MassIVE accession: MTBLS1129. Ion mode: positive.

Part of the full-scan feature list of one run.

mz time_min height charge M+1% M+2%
642.481 2.61 4.9e3 - - -
749.394 2.61 4.8e3 - - -
578.429 2.61 4.6e3 - - -
791.911 2.61 4.6e3 3 103 -
993.104 2.61 4.6e3 - - -
661.206 2.61 4.5e3 - - -
670.922 2.61 4.4e3 - - -
578.559 2.61 4.3e3 - - -
671.070 2.61 4.1e3 - - -
782.575 2.61 4.1e3 - - -
642.623 2.61 3.9e3 - - -
621.951 2.61 3.9e3 - - -
840.741 2.61 3.8e3 - - -
695.071 2.61 3.7e3 - - -
834.079 2.61 3.5e3 - - -
782.740 2.61 3.4e3 - - -
695.212 2.61 3.2e3 - - -
670.784 2.61 3.2e3 - - -
715.070 2.61 3.1e3 - - -
314.805 2.61 3.0e3 3 49 -
835.087 2.61 3.0e3 - - -
924.878 2.61 3.0e3 - - -
832.084 2.61 2.9e3 - - -
448.190 2.61 1.0e4 3 69 -
305.160 2.61 7.3e3 2 41 -
395.490 2.61 4.4e3 3 57 -
642.339 2.61 4.0e3 - - -
694.925 2.61 3.8e3 - - -
443.757 2.61 3.6e3 2 72 -
749.224 2.61 3.5e3 3 109 -
642.768 2.61 3.0e3 - - -
792.419 2.61 3.0e3 - - -
573.757 2.62 7.2e3 - - -
384.206 2.62 5.2e3 2 49 -
395.193 2.62 3.6e3 - - -
745.418 2.62 2.3e4 1 30 -
392.188 2.62 1.3e4 2 36 -
373.213 2.62 1.0e4 2 38 -
261.795 2.62 7.3e3 - - -
609.278 2.62 6.9e3 - - -
403.892 2.62 5.8e3 3 62 -
605.330 2.62 4.9e3 2 64 -
538.290 2.62 3.4e3 2 56 -
419.166 2.62 3.0e3 3 63 -
599.355 2.62 2.9e3 - - -
416.542 2.62 2.8e3 - - -
574.696 2.63 1.2e4 - - -
574.295 2.63 1.1e4 1 16 -
520.506 2.63 9.3e3 - - -
574.894 2.63 7.8e3 - - -
520.307 2.63 7.4e3 - - -
442.589 2.63 7.3e3 3 71 -
717.866 2.63 5.9e3 - - -
456.649 2.63 4.6e3 - - -
717.614 2.63 4.3e3 2 119 -
650.125 2.63 3.6e3 2 120 -
520.905 2.63 3.6e3 - - -
336.244 2.63 3.1e3 - - -
343.233 2.63 6.7e3 - - -
456.848 2.63 5.7e3 - - -
650.383 2.63 5.4e3 2 40 -
575.098 2.63 4.0e3 - - -
523.075 2.63 3.7e3 - - -
637.788 2.63 3.4e3 2 64 -
570.554 2.63 3.3e3 2 74 -
570.806 2.63 3.3e3 - - -
523.274 2.63 2.9e3 - - -
522.877 2.63 2.9e3 - - -
733.849 2.64 4.8e3 2 81 -
457.052 2.64 3.1e3 - - -
190.089 2.65 6.6e3 - - -
126.994 2.65 3.7e3 - - -
494.779 2.65 3.0e3 - - -
621.340 2.65 5.4e3 2 60 -
414.567 2.65 5.0e3 3 73 -
236.999 2.65 3.9e3 - - -
346.196 2.65 3.1e3 3 69 -
371.227 2.66 1.5e4 1 20 -
495.092 2.66 3.7e3 3 63 -
362.241 2.66 3.5e3 - - -
409.182 2.66 3.2e3 - - -
594.513 2.66 3.1e3 - - -
593.908 2.67 1.2e4 - - -
519.765 2.67 1.1e4 2 61 -
594.108 2.67 1.0e4 - - -
593.706 2.67 7.4e3 1 22 -
594.306 2.67 6.3e3 - - -
742.133 2.67 4.6e3 2 58 -
257.979 2.67 4.5e3 - - -
359.497 2.67 3.9e3 - - -
742.380 2.67 3.7e3 - - -
453.740 2.67 3.0e3 2 47 -
728.045 2.67 2.7e3 3 76 -
667.091 2.67 1.3e4 - - -
666.841 2.67 9.1e3 2 101 -
239.969 2.67 6.0e3 - - -
386.871 2.67 5.9e3 - - -
667.597 2.67 4.7e3 - - -
658.374 2.67 4.4e3 - - -
368.697 2.67 4.0e3 - - -
357.218 2.67 3.8e3 2 44 -
687.320 2.68 1.8e4 2 67 -
699.357 2.68 7.7e3 - - -
699.100 2.68 5.1e3 2 99 -
471.202 2.68 5.1e3 3 82 -
699.857 2.68 3.1e3 - - -
494.275 2.68 3.0e3 - - -
353.652 2.68 2.9e3 - - -
399.126 2.68 2.8e3 - - -
272.186 2.69 1.3e4 - - -
377.147 2.69 6.2e3 - - -
336.195 2.69 3.8e3 - - -
328.158 2.69 1.1e4 2 32 -
215.125 2.69 8.7e3 - - -
417.702 2.69 7.7e3 2 26 -
556.263 2.69 5.8e3 3 81 -
814.920 2.69 5.5e3 2 88 -
417.449 2.70 7.0e3 2 57 -
446.233 2.70 2.8e3 - - -
777.632 2.70 2.0e4 2 137 -
948.460 2.70 2.0e4 - - -
948.207 2.70 1.6e4 - - -
787.366 2.70 5.8e3 - - -
766.959 2.70 5.3e3 - - -
349.535 2.70 4.7e3 3 67 -
393.756 2.70 4.4e3 2 49 -
787.116 2.70 3.9e3 2 103 -
957.948 2.70 3.9e3 - - -
957.699 2.70 3.5e3 2 104 -
630.098 2.70 3.5e3 - - -
766.164 2.70 3.3e3 - - -
793.183 2.70 2.8e3 - - -
207.123 2.70 2.8e3 - - -
759.373 2.71 2.0e4 - - -
758.573 2.71 1.4e4 1 73 -
147.091 2.71 1.1e4 1 12 -
766.559 2.71 9.5e3 - - -
766.361 2.71 8.1e3 - - -
766.757 2.71 7.9e3 - - -
947.961 2.71 6.8e3 - - -
504.921 2.71 5.2e3 - - -
330.206 2.71 4.4e3 - - -
526.544 2.71 3.8e3 - - -
526.289 2.71 3.7e3 2 68 -
701.381 2.71 3.4e3 3 99 -
774.151 2.71 3.2e3 - - -
506.625 2.71 3.0e3 3 87 -
218.974 2.71 3.7e3 - - -
749.372 2.72 1.0e4 2 50 -
486.752 2.72 3.7e3 - - -
361.121 2.72 1.0e4 - - -
749.122 2.72 6.9e3 2 127 -
486.587 2.72 4.5e3 - - -
139.987 2.72 4.2e3 - - -
583.697 2.72 3.7e3 - - -
465.922 2.72 3.7e3 - - -
640.324 2.72 3.3e3 2 68 -
573.306 2.72 2.9e3 2 66 -
583.500 2.72 2.7e3 - - -
457.787 2.73 5.5e3 2 59 -
320.723 2.73 3.2e3 - - -
737.393 2.73 9.4e3 2 72 -
504.583 2.73 7.2e3 3 78 -
622.799 2.73 6.0e3 2 63 -
378.940 2.73 3.6e3 - - -
378.687 2.73 3.4e3 - - -
948.710 2.74 1.6e4 1 10 -
948.960 2.74 1.2e4 - - -
478.989 2.74 7.8e3 - - -
949.209 2.74 6.6e3 - - -
394.875 2.74 5.8e3 - - -
540.775 2.74 5.4e3 - - -
949.458 2.74 3.3e3 - - -
767.160 2.74 3.1e3 - - -
637.313 2.74 1.2e4 3 95 -
400.584 2.74 7.2e3 3 63 -
506.268 2.74 5.7e3 2 48 -
487.722 2.74 4.7e3 2 69 -
530.307 2.74 2.7e3 - - -
538.535 2.75 2.3e4 2 78 -
539.284 2.75 9.2e3 - - -
431.231 2.75 8.5e3 - - -
548.270 2.75 3.9e3 - - -
415.253 2.75 9.4e3 - - -
431.027 2.75 7.5e3 - - -
431.428 2.75 6.6e3 - - -
717.705 2.75 5.4e3 3 105 -
524.201 2.75 4.5e3 2 55 -
349.805 2.75 3.2e3 - - -
365.864 2.75 3.0e3 - - -
548.018 2.75 2.8e3 - - -
599.388 2.76 1.6e4 1 29 -
343.538 2.76 1.1e4 3 57 -
300.198 2.76 7.8e3 2 33 -
263.138 2.76 7.7e3 - - -
514.804 2.76 4.0e3 2 70 -
360.235 2.76 3.6e3 - - -
168.024 2.76 3.4e3 - - -
453.206 2.76 2.9e3 - - -
650.625 2.76 7.3e3 2 41 -
343.129 2.76 6.7e3 - - -
525.870 2.76 6.2e3 - - -
526.066 2.76 4.7e3 - - -
525.663 2.76 3.6e3 - - -
657.079 2.76 3.3e3 2 45 -
596.651 2.76 2.9e3 3 81 -
239.969 2.77 6.5e3 - - -
650.878 2.77 5.7e3 - - -
650.380 2.77 4.3e3 - - -
416.200 2.78 7.0e3 2 37 -
456.237 2.78 4.0e3 2 48 -
456.484 2.78 3.9e3 - - -
793.443 2.78 3.8e3 1 39 -
544.625 2.78 3.4e3 - - -
442.927 2.79 1.7e4 3 83 -
248.223 2.79 1.3e4 - - -
663.884 2.79 7.6e3 2 69 -
455.574 2.79 3.8e3 - - -
245.138 2.80 4.5e3 - - -
670.334 2.80 3.9e3 - - -
455.915 2.80 2.8e3 - - -
609.297 2.80 6.8e3 1 40 -
472.775 2.80 4.8e3 2 59 -
443.933 2.80 4.0e3 - - -
447.595 2.80 3.8e3 - - -
422.734 2.80 3.5e3 - - -
447.935 2.80 3.4e3 3 53 -
462.254 2.81 2.0e4 - - -
250.605 2.81 5.6e3 2 27 -
305.151 2.81 4.3e3 2 40 -
501.289 2.81 2.8e3 2 58 -
273.095 2.82 4.2e3 - - -
358.731 2.83 4.0e3 2 59 -
184.003 2.83 1.1e4 - - -
239.966 2.83 6.4e3 - - -
459.277 2.83 4.6e3 - - -
147.035 2.83 3.6e3 - - -
498.943 2.84 5.6e3 3 69 -
629.637 2.84 4.6e3 3 86 -
126.989 2.84 3.8e3 - - -
123.040 2.85 1.2e4 - - -
375.137 2.85 8.8e3 1 26 -
538.280 2.86 4.2e3 2 55 -
298.038 2.86 3.8e3 - - -
485.801 2.86 3.8e3 - - -
594.614 2.86 1.6e4 3 87 -
433.943 2.86 8.1e3 2 54 -
578.254 2.86 6.7e3 3 83 -
847.898 2.86 4.8e3 2 81 -
554.264 2.86 4.4e3 3 83 -
538.527 2.86 3.8e3 - - -
455.702 2.86 3.3e3 2 56 -
455.947 2.86 3.2e3 - - -
434.194 2.87 7.6e3 - - -
452.249 2.87 3.3e3 - - -
236.073 2.87 2.9e3 - - -
393.955 2.87 9.7e3 - - -
474.910 2.87 6.8e3 3 79 -
469.750 2.87 5.0e3 - - -
469.500 2.87 4.8e3 2 55 -
625.663 2.87 2.9e3 3 91 -
571.338 2.87 2.7e3 - - -
402.687 2.88 7.7e3 2 45 -
402.940 2.88 7.4e3 - - -
516.313 2.88 6.2e3 - - -
785.395 2.88 6.0e3 2 93 -
536.582 2.88 5.2e3 3 103 -
360.186 2.88 3.9e3 3 60 -
565.288 2.88 3.9e3 - - -
539.776 2.88 2.9e3 2 58 -
565.280 2.89 3.7e3 - - -
656.319 2.90 4.5e3 - - -
82.014 2.90 4.4e3 - - -
513.598 2.90 4.4e3 3 78 -
681.378 2.90 4.2e3 2 91 -
126.994 2.90 3.6e3 - - -
502.517 2.90 3.6e3 - - -
502.266 2.90 3.1e3 2 81 -
445.262 2.90 8.4e3 - - -
462.742 2.90 7.8e3 2 50 -
598.801 2.90 4.0e3 - - -
434.231 2.90 3.4e3 2 47 -
599.293 2.90 2.9e3 - - -
525.286 2.91 1.6e4 - - -
445.007 2.91 7.2e3 2 59 -
593.007 2.91 2.8e3 3 82 -
423.258 2.91 4.0e3 2 48 -
612.512 2.92 3.4e3 - - -
239.969 2.93 6.1e3 - - -
612.707 2.93 2.9e3 - - -
564.319 2.93 1.8e4 2 51 -
156.041 2.93 7.3e3 - - -
389.199 2.93 3.5e3 3 68 -
523.798 2.93 3.0e3 - - -
506.759 2.94 7.7e3 2 31 -
506.507 2.94 6.7e3 2 78 -
604.645 2.94 4.0e3 - - -
675.010 2.94 3.2e3 3 106 -
400.243 2.94 1.4e4 3 63 -
618.821 2.94 2.8e3 - - -
610.846 2.95 7.7e3 2 60 -
514.802 2.95 5.3e3 2 76 -
441.269 2.95 3.2e3 - - -
599.842 2.95 2.2e4 2 63 -
434.219 2.95 7.7e3 - - -
433.970 2.95 6.4e3 2 61 -
448.212 2.95 4.5e3 3 72 -
571.330 2.96 5.0e3 2 53 -
412.877 2.96 4.9e3 3 73 -
199.188 2.96 3.8e3 - - -
578.289 2.96 3.2e3 - - -
564.358 2.97 2.0e4 1 21 -
569.312 2.97 1.2e4 - - -
606.843 2.97 4.5e3 - - -
547.327 2.97 3.8e3 - - -
147.037 2.97 3.1e3 - - -
956.883 2.98 1.3e4 - - -
276.126 2.98 9.2e3 - - -
837.147 2.98 6.8e3 2 67 -
956.312 2.98 4.9e3 - - -
433.251 2.98 2.9e3 2 45 -
577.659 2.98 2.9e3 3 57 -
956.595 2.98 1.3e4 - - -
957.025 2.98 1.1e4 - - -
957.170 2.98 7.4e3 - - -
837.274 2.98 7.2e3 - - -
837.398 2.98 6.8e3 - - -
957.315 2.98 5.6e3 - - -
523.934 2.98 4.2e3 - - -
578.624 2.98 4.1e3 3 61 -
236.999 2.98 4.0e3 - - -
469.468 2.98 3.7e3 - - -
705.843 2.98 3.0e3 - - -
459.982 2.99 2.3e4 - - -
468.967 2.99 1.5e4 - - -
468.717 2.99 1.4e4 2 52 -
956.456 2.99 8.5e3 1 38 -
917.446 2.99 5.8e3 2 98 -
837.020 2.99 4.6e3 2 111 -
524.262 2.99 4.3e3 - - -
375.377 2.99 4.0e3 - - -
375.175 2.99 3.9e3 - - -
478.454 2.99 3.0e3 - - -
478.203 2.99 3.0e3 2 54 -
577.339 2.99 2.9e3 - - -
624.617 3.00 8.8e3 3 99 -
436.916 3.00 3.5e3 - - -
637.263 3.00 2.7e3 3 88 -
183.185 3.00 9.3e3 - - -
437.251 3.00 7.5e3 2 28 -
436.752 3.00 4.7e3 1 44 -
654.867 3.00 3.1e3 - - -
648.383 3.01 4.7e3 - - -
653.333 3.01 4.2e3 - - -
783.356 3.01 4.1e3 - - -
316.055 3.02 1.8e4 - - -
198.941 3.02 1.4e4 - - -
318.879 3.02 9.2e3 - - -
151.035 3.02 8.0e3 - - -
280.098 3.02 5.9e3 - - -
126.989 3.02 3.9e3 - - -
541.282 3.02 3.5e3 - - -
783.854 3.03 1.4e4 2 72 -
272.933 3.03 7.7e3 - - -
608.385 3.03 1.4e4 1 26 -
613.339 3.03 7.0e3 - - -
652.028 3.03 6.5e3 3 96 -
535.557 3.03 5.8e3 3 92 -
179.062 3.03 3.6e3 - - -
930.297 3.05 3.8e3 - - -
298.044 3.05 3.4e3 - - -
198.938 3.05 3.4e3 - - -
930.151 3.05 2.7e3 - - -
930.441 3.05 2.7e3 - - -
457.261 3.06 5.7e3 - - -
457.008 3.06 5.6e3 2 64 -
520.269 3.06 4.4e3 3 77 -
353.093 3.06 3.1e3 - - -
331.113 3.06 2.7e3 - - -
689.115 3.06 1.1e4 1 27 -
689.314 3.06 9.3e3 - - -
551.897 3.06 8.2e3 - - -
861.135 3.06 6.6e3 2 88 -
551.494 3.06 6.3e3 - - -
688.913 3.06 4.9e3 1 62 -
692.405 3.06 4.8e3 1 31 -
697.362 3.06 3.9e3 - - -
860.881 3.06 3.4e3 - - -
551.694 3.07 9.2e3 - - -
689.512 3.07 7.8e3 - - -
502.773 3.07 5.8e3 2 63 -
689.709 3.07 5.3e3 - - -
552.097 3.07 4.1e3 - - -
73.532 3.07 2.8e3 - - -
861.388 3.08 6.5e3 - - -
558.280 3.08 4.0e3 1 53 -
514.786 3.08 3.6e3 - - -
505.764 3.08 3.5e3 2 55 -
818.435 3.08 3.4e3 - - -
721.350 3.08 3.1e3 2 79 -
